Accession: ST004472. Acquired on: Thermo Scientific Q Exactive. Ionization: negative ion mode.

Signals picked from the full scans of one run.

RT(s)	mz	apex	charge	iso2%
890	821.503	5.0e5	-	-
890	836.949	1.4e5	-	-
890	510.490	1.4e5	-	-
891	645.517	8.7e5	-	-
891	510.024	6.1e5	-	-
891	963.050	5.7e5	-	-
891	472.036	5.7e5	-	-
891	949.019	4.1e5	-	-
891	891.483	2.6e5	-	-
891	714.420	2.2e5	-	-
891	85.595	1.2e5	-	-
892	757.042	4.7e5	-	-
892	920.501	4.5e5	-	-
892	908.519	3.5e5	-	-
892	141.050	3.3e5	-	-
892	703.512	3.0e5	-	-
892	691.186	1.8e5	-	-
894	862.002	8.1e5	-	-
894	82.003	6.4e5	-	-
894	739.500	5.6e5	-	-
894	867.016	5.2e5	-	-
894	897.498	4.3e5	-	-
894	140.909	1.5e5	-	-
895	468.713	8.9e5	-	-
895	551.445	7.1e5	-	-
895	533.991	6.8e5	-	-
895	797.500	4.9e5	-	-
895	826.515	3.2e5	-	-
895	604.515	3.2e5	-	-
896	537.016	6.1e5	-	-
896	550.628	5.7e5	-	-
896	769.022	5.6e5	-	-
896	619.019	5.0e5	-	-
896	908.017	4.3e5	-	-
896	633.545	4.3e5	-	-
896	785.515	4.0e5	-	-
896	764.026	3.1e5	-	-
896	715.648	2.8e5	-	-
898	826.014	8.4e5	-	-
898	455.013	6.9e5	-	-
898	674.538	5.0e5	-	-
898	921.003	2.5e5	-	-
898	577.548	1.3e5	-	-
899	879.001	9.1e5	-	-
899	891.524	8.7e5	2	-
899	986.009	8.0e5	-	-
899	417.321	8.0e5	-	-
899	744.012	7.7e5	-	-
899	657.497	5.7e5	-	-
899	526.986	4.0e5	-	-
899	632.518	3.7e5	-	-
899	621.007	3.1e5	-	-
899	961.504	2.6e5	-	-
899	284.962	1.9e5	-	-
900	124.001	7.6e5	-	-
900	632.539	3.1e5	-	-
900	921.546	1.8e5	-	-
900	651.010	1.7e5	-	-
901	604.013	8.5e5	-	-
901	569.004	2.6e5	-	-
902	813.014	7.3e5	-	-
902	739.500	5.5e5	-	-
902	568.009	4.7e5	-	-
902	144.024	4.4e5	-	-
902	895.016	4.4e5	-	-
902	576.997	2.8e5	-	-
902	944.507	2.6e5	-	-
902	673.952	1.2e5	-	-
902	224.130	1.1e5	-	-
902	780.501	5.0e5	-	-
902	727.477	4.8e5	-	-
902	791.980	4.2e5	-	-
902	575.494	3.4e5	-	-
902	800.048	2.8e5	-	-
902	429.023	2.7e5	-	-
902	977.018	1.6e5	-	-
902	698.498	5.5e5	-	-
902	486.005	4.5e5	-	-
902	687.020	4.5e5	-	-
902	592.027	2.4e5	-	-
902	504.995	1.4e5	-	-
902	238.994	8.7e5	-	-
902	616.996	2.3e5	-	-
902	972.982	2.1e5	-	-
902	814.016	1.5e5	-	-
903	141.966	4.4e5	-	-
903	158.989	4.0e5	-	-
903	404.003	4.9e5	-	-
903	155.032	3.3e5	-	-
903	534.492	3.0e5	-	-
903	632.527	2.0e5	-	-
903	448.967	1.1e5	-	-
903	387.262	9.2e5	-	-
903	668.976	3.4e5	-	-
903	594.989	2.5e5	-	-
903	487.001	2.3e5	-	-
903	471.008	1.6e5	-	-
904	862.504	4.0e5	-	-
904	750.978	4.0e5	-	-
904	754.973	3.5e5	-	-
